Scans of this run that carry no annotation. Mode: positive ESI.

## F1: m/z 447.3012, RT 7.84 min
Dominant (>70%) | 303.229
Major (30-70%) | 445.235
Minor (10-30%) | 303.181, 304.222, 445.345
Trace (<10%) | 95.093, 151.092, 167.068, 189.118, 231.131, 275.193, 316.090, 389.102, 392.332, 427.345, 444.343, 445.294

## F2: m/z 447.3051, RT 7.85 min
Dominant (>70%) | 303.228
Minor (10-30%) | 445.231, 445.357
Trace (<10%) | 134.064, 157.104, 159.114, 167.067, 167.086, 186.117, 189.152, 219.827, 245.163, 259.029, 273.148, 298.788, 299.208, 304.241, 315.066, 337.093, 343.322, 371.162, 400.336, 411.357, 413.341, 427.367, 445.138, 445.289, 445.392

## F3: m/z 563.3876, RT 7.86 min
Dominant (>70%) | 563.390
Major (30-70%) | 207.137, 251.128, 561.360
Minor (10-30%) | 207.106, 225.219, 249.132, 267.153, 281.124, 298.137, 299.136, 469.433
Trace (<10%) | 121.108, 151.135, 155.117, 195.139, 205.095, 208.113, 225.087, 265.138, 265.258, 266.162, 269.148, 284.150, 287.167, 379.274, 409.253, 547.366

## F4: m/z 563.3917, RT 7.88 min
Dominant (>70%) | 563.388
Major (30-70%) | 207.133, 251.117, 298.137, 561.370
Minor (10-30%) | 227.129, 267.144, 279.106, 395.239, 447.358, 561.325
Trace (<10%) | 135.064, 166.105, 173.087, 209.110, 252.129, 266.148, 281.137, 283.244, 290.012, 335.219, 367.204, 391.260, 403.291, 410.428, 527.427, 547.474, 561.435

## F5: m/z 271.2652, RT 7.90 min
Dominant (>70%) | 271.263
Minor (10-30%) | 103.077, 139.115, 211.101, 219.179
Trace (<10%) | 121.095

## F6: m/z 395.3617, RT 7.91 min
Dominant (>70%) | 395.364
Minor (10-30%) | 158.112, 177.165, 241.186, 257.223, 393.315, 393.351
Trace (<10%) | 95.050, 97.102, 119.049, 126.132, 132.071, 145.101, 147.117, 159.116, 160.082, 176.112, 197.115, 201.165, 211.128, 217.200, 243.208, 254.212, 261.256, 269.225, 271.233, 285.258, 377.327

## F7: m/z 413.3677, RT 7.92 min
Dominant (>70%) | 395.358
Major (30-70%) | 110.106, 137.116, 185.142, 241.198, 313.247, 329.305, 355.307, 396.355, 411.374
Minor (10-30%) | 107.096, 155.150, 161.133, 165.131, 171.113, 172.136, 173.138, 199.149, 209.213, 211.215, 213.163, 215.181, 239.181, 275.275, 279.229, 297.261, 301.296, 399.324

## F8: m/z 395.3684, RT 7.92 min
Dominant (>70%) | 395.371
Major (30-70%) | 157.099, 173.137, 282.226, 393.353
Minor (10-30%) | 93.067, 97.096, 105.066, 107.070, 139.107, 142.072, 154.079, 161.132, 186.117, 193.158, 201.167, 211.147, 227.117, 229.198, 241.178, 252.188, 283.223, 295.198, 299.262, 303.293, 347.332, 393.211, 393.290

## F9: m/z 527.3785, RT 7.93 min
Dominant (>70%) | 125.095, 151.099, 227.125, 407.339, 467.364
Major (30-70%) | 152.115, 159.101, 164.157, 185.132, 187.124, 187.145, 189.155, 203.154, 209.153, 213.110, 228.124, 244.151, 245.138, 275.107, 329.248, 330.250, 354.278, 468.354, 506.347, 507.372, 508.423, 509.347, 509.389

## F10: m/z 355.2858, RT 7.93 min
Dominant (>70%) | 355.284
Minor (10-30%) | 99.065, 245.226, 277.287, 313.274, 321.328, 331.302, 353.214, 353.251
Trace (<10%) | 164.062, 180.102, 195.174, 222.044, 231.958, 308.290, 335.337, 338.253, 349.283

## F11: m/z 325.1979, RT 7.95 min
Dominant (>70%) | 325.197
Minor (10-30%) | 111.116, 177.162, 195.110, 265.231, 283.253, 323.208
Trace (<10%) | 154.128, 209.185, 211.117, 323.153, 323.290

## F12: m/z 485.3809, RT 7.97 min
Dominant (>70%) | 485.379
Minor (10-30%) | 483.339
Trace (<10%) | 106.958, 174.110, 183.053, 226.093, 229.141, 231.154, 241.147, 271.160, 283.150, 295.276, 311.209, 325.248, 339.201, 339.256, 339.282, 363.262, 442.333, 445.304, 446.329, 450.410, 464.347, 465.364, 468.328, 468.460, 483.274, 483.379

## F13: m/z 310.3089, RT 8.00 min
Dominant (>70%) | 310.304
Minor (10-30%) | 127.151, 156.136, 205.122, 223.059, 271.260, 291.163
Trace (<10%) | 85.032, 237.089, 279.170, 286.998, 294.255

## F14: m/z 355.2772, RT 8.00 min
Dominant (>70%) | 355.278
Major (30-70%) | 353.296
Minor (10-30%) | 240.227, 246.134, 263.232, 279.192, 313.307, 337.301, 353.263

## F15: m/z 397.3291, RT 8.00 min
Dominant (>70%) | 397.329
Minor (10-30%) | 395.360
Trace (<10%) | 134.095, 145.093, 159.102, 161.133, 183.099, 223.163, 226.185, 227.133, 230.173, 239.173, 241.095, 257.237, 262.252, 270.177, 337.098, 368.349, 377.254, 393.754, 395.298, 395.322

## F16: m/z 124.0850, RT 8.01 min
Dominant (>70%) | 124.087
Minor (10-30%) | 124.053

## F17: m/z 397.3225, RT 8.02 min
Dominant (>70%) | 397.328
Minor (10-30%) | 95.088, 395.370
Trace (<10%) | 127.098, 159.100, 161.098, 191.181, 219.198, 228.180, 255.211, 269.196, 273.257, 275.186, 297.188, 299.266, 329.311, 338.109, 341.303, 377.304, 378.291, 379.310, 380.308, 380.335, 381.318, 381.344, 395.235, 395.278, 395.334

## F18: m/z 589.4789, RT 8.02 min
Dominant (>70%) | 589.483
Minor (10-30%) | 93.071, 95.051, 97.100, 178.006, 185.105, 197.110, 200.115, 209.007, 213.131, 225.004, 227.170, 245.162, 246.187, 255.010, 256.013, 277.177, 293.199, 371.291, 381.109, 384.248, 499.284, 511.194, 557.204, 569.464, 586.341, 587.396, 587.443

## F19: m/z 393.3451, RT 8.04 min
Dominant (>70%) | 393.349
Minor (10-30%) | 81.057, 109.099, 111.116, 117.065, 123.115, 131.093, 133.100, 145.100, 157.083, 159.102, 165.095, 179.109, 186.133, 187.148, 199.142, 211.136, 215.170, 221.190, 256.183, 261.260, 391.338
Trace (<10%) | 229.194, 231.177, 240.195, 253.193, 281.212, 338.214

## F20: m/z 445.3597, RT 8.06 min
Dominant (>70%) | 443.343
Major (30-70%) | 427.365
Minor (10-30%) | 105.067, 109.098, 116.064, 159.115, 163.082, 163.131, 177.152, 187.062, 191.166, 208.071, 219.147, 231.174, 233.201, 241.157, 255.214, 260.028, 315.099, 333.095, 381.308, 382.369, 389.162, 390.168, 399.314, 425.343, 427.332, 429.355

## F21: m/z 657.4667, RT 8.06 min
Dominant (>70%) | 383.190, 401.217
Major (30-70%) | 165.096, 213.112, 305.071, 323.081, 469.357, 509.244, 639.428
Minor (10-30%) | 91.057, 97.065, 161.119, 187.151, 232.142, 271.174, 277.081, 305.143, 313.242, 371.253, 383.153, 387.218, 402.213, 462.240, 483.370, 509.282, 574.405, 654.574, 655.457

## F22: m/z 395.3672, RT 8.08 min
Dominant (>70%) | 395.370
Major (30-70%) | 393.346
Minor (10-30%) | 97.104, 123.103, 125.137, 133.107, 135.091, 139.150, 140.146, 145.089, 147.070, 151.149, 159.114, 161.131, 165.168, 189.078, 196.115, 213.163, 215.160, 228.177, 240.183, 241.191, 251.181, 253.202, 256.218, 295.252, 377.352, 378.318

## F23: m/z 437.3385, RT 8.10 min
Dominant (>70%) | 437.337
Trace (<10%) | 97.063, 107.077, 109.103, 141.046, 169.164, 178.160, 179.048, 191.160, 205.179, 213.117, 218.195, 231.113, 237.155, 279.195, 292.169, 295.197, 343.270, 365.313, 397.314, 401.325, 417.319, 419.310, 419.348, 419.389, 421.367, 434.118, 435.314

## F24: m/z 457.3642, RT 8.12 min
Dominant (>70%) | 439.344, 457.360
Major (30-70%) | 411.353
Minor (10-30%) | 109.105, 124.081, 137.131, 138.126, 147.084, 151.159, 153.091, 175.152, 179.107, 189.088, 203.146, 221.155, 229.194, 245.229, 249.196, 255.162, 259.152, 268.268, 271.221, 297.246, 403.311, 440.350, 441.351, 455.281, 455.375

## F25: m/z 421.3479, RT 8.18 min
Dominant (>70%) | 421.347
Major (30-70%) | 351.272
Minor (10-30%) | 139.077, 140.113, 153.148, 164.143, 180.970, 180.988, 187.139, 189.146, 195.116, 197.123, 198.848, 201.162, 217.192, 237.191, 239.076, 245.217, 257.234, 283.200, 286.257, 311.228, 324.288, 357.349, 367.190, 376.207, 419.274, 419.321

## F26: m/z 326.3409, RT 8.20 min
Dominant (>70%) | 326.340
Minor (10-30%) | 256.267, 267.255, 267.274, 285.265, 285.286, 303.281
Trace (<10%) | 111.083, 123.115, 201.188, 257.236, 258.276, 267.215, 268.244, 286.233, 286.272, 303.249, 304.295

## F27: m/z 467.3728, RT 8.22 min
Dominant (>70%) | 467.370
Minor (10-30%) | 465.362
Trace (<10%) | 95.066, 121.060, 135.115, 139.027, 141.088, 173.052, 182.131, 193.126, 222.140, 233.149, 251.121, 263.235, 269.133, 274.213, 279.209, 279.235, 296.100, 310.197, 368.180, 401.260, 405.318, 424.346, 426.270, 447.298, 451.303, 465.290

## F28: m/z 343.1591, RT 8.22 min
Dominant (>70%) | 163.075
Minor (10-30%) | 85.023, 105.035, 164.079, 341.269
Trace (<10%) | 87.075, 113.123, 173.099, 197.126, 241.997, 325.322

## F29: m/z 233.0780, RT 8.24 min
Dominant (>70%) | 233.075
Trace (<10%) | 187.135

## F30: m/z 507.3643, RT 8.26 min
Dominant (>70%) | 507.359
Minor (10-30%) | 505.351, 505.395
Trace (<10%) | 177.167, 179.050, 195.098, 221.110, 227.125, 229.118, 239.217, 251.130, 279.243, 284.162, 317.161, 328.196, 399.313, 413.338, 428.363, 449.244, 467.346, 487.400, 489.344, 501.803, 504.406, 505.302, 505.437, 505.502, 505.578

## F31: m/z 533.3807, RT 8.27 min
Dominant (>70%) | 533.379
Minor (10-30%) | 195.094, 531.378
Trace (<10%) | 97.057, 109.086, 155.099, 177.158, 183.112, 195.132, 198.087, 212.155, 227.113, 233.096, 250.223, 251.130, 252.135, 253.124, 269.180, 313.228, 322.181, 327.236, 339.288, 351.207, 495.352, 512.373, 518.387, 530.364, 531.320

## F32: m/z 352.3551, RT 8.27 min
Dominant (>70%) | 352.356
Minor (10-30%) | 156.129, 184.162
Trace (<10%) | 97.103, 114.086, 170.157, 171.163, 191.181, 198.183, 213.175, 227.163, 240.232, 294.092, 299.259, 332.337, 333.292

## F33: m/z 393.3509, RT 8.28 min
Dominant (>70%) | 393.353
Minor (10-30%) | 83.083, 84.083, 132.074, 135.120, 139.142, 157.101, 159.118, 173.130, 177.161, 187.126, 187.147, 189.164, 199.144, 229.181, 237.217, 239.184, 243.211, 245.183, 253.191, 296.216, 310.241, 391.320
Trace (<10%) | 171.117, 282.214, 296.243, 323.279, 357.346

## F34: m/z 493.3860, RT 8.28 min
Dominant (>70%) | 493.390
Minor (10-30%) | 93.070, 95.072, 123.123, 155.100, 179.108, 192.146, 193.155, 212.122, 233.227, 235.112, 239.195, 277.217, 279.165, 287.229, 289.244, 293.218, 320.263, 337.266, 401.351, 403.347, 455.162, 475.361, 475.386, 477.287, 477.325, 478.328, 491.378

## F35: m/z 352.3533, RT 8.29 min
Dominant (>70%) | 352.357
Minor (10-30%) | 135.109, 151.100, 212.196
Trace (<10%) | 97.083, 282.246, 310.355, 333.217, 335.170

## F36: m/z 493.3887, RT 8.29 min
Dominant (>70%) | 493.382
Minor (10-30%) | 191.178, 262.224, 265.242, 475.368, 475.398, 476.346, 491.379
Trace (<10%) | 95.083, 111.116, 123.073, 165.167, 177.111, 211.130, 215.130, 229.189, 246.139, 267.191, 269.223, 273.842, 289.238, 305.237, 309.191, 333.251, 353.251, 400.320, 475.324, 476.375

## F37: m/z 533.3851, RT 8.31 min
Dominant (>70%) | 533.381
Minor (10-30%) | 531.383
Trace (<10%) | 83.087, 159.059, 195.102, 207.134, 221.107, 227.125, 231.145, 233.164, 242.184, 249.104, 251.119, 252.129, 261.184, 275.208, 282.285, 287.105, 313.262, 336.288, 339.271, 361.159, 368.321, 427.365, 491.306, 500.365, 531.260, 531.322

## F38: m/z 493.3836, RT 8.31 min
Dominant (>70%) | 493.388
Major (30-70%) | 475.378, 491.370
Minor (10-30%) | 109.102, 110.077, 121.101, 137.101, 145.101, 155.108, 163.145, 167.073, 173.112, 184.215, 189.092, 220.147, 225.185, 244.165, 247.253, 265.251, 322.265, 325.307, 326.193, 337.269, 350.218, 353.257, 364.315, 419.358, 491.319

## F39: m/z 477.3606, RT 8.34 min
Dominant (>70%) | 167.141, 187.131, 475.377
Major (30-70%) | 93.067, 155.138, 173.112, 194.083, 207.173, 227.170, 263.245, 265.214, 279.231, 303.220, 321.131, 357.300, 386.321, 404.308, 438.258, 455.369, 456.371, 461.251, 475.438
Minor (10-30%) | 275.246, 322.309, 427.344

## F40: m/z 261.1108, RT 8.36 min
Dominant (>70%) | 261.109
Major (30-70%) | 261.067

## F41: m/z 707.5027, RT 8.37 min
Dominant (>70%) | 707.503
Major (30-70%) | 337.109, 365.136, 461.251, 705.464
Minor (10-30%) | 117.089, 159.136, 261.110, 277.141, 291.153, 291.209, 311.145, 319.223, 338.103, 393.248, 449.215, 453.250, 462.243, 519.364, 561.373, 577.374, 578.263, 591.348, 651.321, 651.348, 652.333, 704.492, 705.419

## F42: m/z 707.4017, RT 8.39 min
Dominant (>70%) | 707.396
Minor (10-30%) | 337.095
Trace (<10%) | 117.089, 179.034, 233.079, 233.174, 262.201, 297.000, 297.025, 337.039, 365.124, 365.142, 461.213, 461.252, 483.193, 483.341, 495.367, 505.259, 577.260, 577.312, 579.278, 595.295, 613.349, 651.299, 651.374, 652.306, 705.414, 705.469

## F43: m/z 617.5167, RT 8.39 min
Dominant (>70%) | 617.510
Minor (10-30%) | 599.497
Trace (<10%) | 135.115, 185.093, 187.152, 241.213, 297.236, 315.079, 319.221, 321.244, 321.273, 331.181, 342.278, 345.280, 347.299, 380.193, 383.359, 387.370, 427.356, 434.213, 454.205, 505.391, 519.393, 525.465, 543.487, 600.472, 600.507, 615.490

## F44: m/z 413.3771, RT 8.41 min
Dominant (>70%) | 413.372
Major (30-70%) | 395.364, 411.358
Minor (10-30%) | 145.103, 159.118, 161.128, 163.112, 173.124, 175.116, 177.122, 213.153, 255.212, 395.312, 396.366
Trace (<10%) | 95.081, 121.098, 123.118, 176.111, 185.111, 187.154, 191.144, 199.149, 207.175, 235.236, 247.240, 256.221, 298.260, 411.287

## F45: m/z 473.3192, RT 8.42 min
Dominant (>70%) | 361.192, 473.319
Major (30-70%) | 249.060, 305.129
Minor (10-30%) | 119.067, 149.064, 214.139, 245.221, 264.253, 304.239, 307.268, 307.865, 361.156, 362.062, 362.143, 362.201, 391.230, 411.314, 417.254, 418.256, 439.336, 439.381
Trace (<10%) | 306.070, 308.725, 362.655

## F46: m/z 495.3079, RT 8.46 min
Dominant (>70%) | 495.310
Minor (10-30%) | 95.037, 95.085, 97.066, 143.090, 178.122, 191.105, 213.098, 214.170, 215.140, 219.084, 236.211, 241.148, 270.175, 277.228, 278.185, 295.299, 316.267, 367.246, 395.330, 399.269, 418.326, 477.294, 478.327, 493.321, 493.345, 493.383
Trace (<10%) | 155.196

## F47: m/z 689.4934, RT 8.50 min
Dominant (>70%) | 689.497
Minor (10-30%) | 319.225, 375.248, 427.161, 447.277, 573.379, 574.384, 671.509, 687.478
Trace (<10%) | 172.135, 267.118, 297.025, 315.043, 319.193, 320.215, 349.175, 448.266, 509.376, 517.356, 557.325, 559.303, 559.371, 561.384, 614.339, 651.591, 673.487, 685.515, 687.547

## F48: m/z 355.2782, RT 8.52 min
Dominant (>70%) | 355.281
Minor (10-30%) | 137.120, 153.161, 205.199, 353.279
Trace (<10%) | 161.123, 233.220, 243.181, 321.304, 336.305

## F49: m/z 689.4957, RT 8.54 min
Dominant (>70%) | 689.497
Major (30-70%) | 559.356, 687.480
Minor (10-30%) | 319.218, 337.241, 375.235, 447.266, 560.374, 671.487
Trace (<10%) | 205.128, 206.135, 219.082, 235.119, 335.172, 369.287, 376.248, 393.366, 404.238, 419.328, 425.353, 514.364, 559.297, 573.360, 574.378, 613.348, 670.490, 686.424, 686.519

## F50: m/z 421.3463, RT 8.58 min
Dominant (>70%) | 180.992
Major (30-70%) | 95.088, 174.145, 177.117, 177.159, 180.974, 191.165, 216.184, 218.158, 241.195, 247.190, 261.225, 269.182, 269.236, 292.239, 293.119, 349.174, 419.323
Minor (10-30%) | 203.126, 217.164, 222.130, 247.236, 253.200, 357.229, 385.396, 403.263, 405.328, 405.381

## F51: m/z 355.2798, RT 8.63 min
Dominant (>70%) | 222.053, 338.177, 353.140
Major (30-70%) | 182.170, 214.243, 337.351, 339.223, 353.314
Minor (10-30%) | 231.143, 353.258

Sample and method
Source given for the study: environmental samples
Instrument: maXis
Sample: treatment: cadaver decomposition; method: reverse phase C18, positive ESI, maXis II; setting: temperate forest facility; material: soil swab near human cadaver
Dataset: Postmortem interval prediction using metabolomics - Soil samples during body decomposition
